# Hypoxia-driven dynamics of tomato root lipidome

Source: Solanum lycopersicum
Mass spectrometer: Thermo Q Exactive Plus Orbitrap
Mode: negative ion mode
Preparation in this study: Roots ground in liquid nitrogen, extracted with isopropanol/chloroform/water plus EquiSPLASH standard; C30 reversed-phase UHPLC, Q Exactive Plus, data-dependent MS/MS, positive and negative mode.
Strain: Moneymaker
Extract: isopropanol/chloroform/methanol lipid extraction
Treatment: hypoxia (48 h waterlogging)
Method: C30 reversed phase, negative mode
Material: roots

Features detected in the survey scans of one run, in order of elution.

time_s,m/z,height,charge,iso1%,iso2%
440,195.033,5.8e4,-,-,-
440,132.917,5.2e4,-,-,-
441,257.909,1.7e5,-,-,-
441,190.920,1.4e5,-,-,-
441,210.916,1.2e5,-,-,-
441,213.918,7.7e4,-,-,-
444,823.440,6.7e4,-,-,-
444,144.867,6.5e4,-,-,-
446,158.911,1.3e5,-,-,-
446,112.998,6.4e4,-,-,-
446,437.206,6.1e4,-,-,-
448,627.412,1.0e5,1,35,-
448,489.788,7.4e4,-,-,-
449,159.039,1.6e5,-,-,-
449,158.983,8.2e4,-,-,-
449,525.380,7.1e4,-,-,-
449,280.898,5.2e4,-,-,-
451,118.926,4.0e5,-,-,-
451,193.038,8.7e4,-,-,-
452,158.909,1.5e5,-,-,-
452,112.945,1.3e5,-,-,-
452,248.960,9.4e4,-,-,-
454,116.887,7.8e4,-,-,-
455,465.304,1.0e5,-,-,-
455,403.321,7.7e4,-,-,-
455,412.177,6.7e4,-,-,-
455,385.169,5.8e4,-,-,-
457,339.233,4.9e5,1,25,-
457,158.981,1.8e5,-,-,-
457,528.149,1.6e5,1,48,-
457,269.249,1.6e5,1,21,-
457,159.040,1.3e5,-,-,-
457,403.307,1.2e5,1,24,-
457,477.295,9.4e4,1,26,-
457,315.254,9.4e4,-,-,-
457,367.180,7.0e4,-,-,-
459,158.968,1.8e5,-,-,-
459,112.980,1.3e5,-,-,-
459,383.260,1.2e5,1,30,-
459,116.923,1.0e5,-,-,-
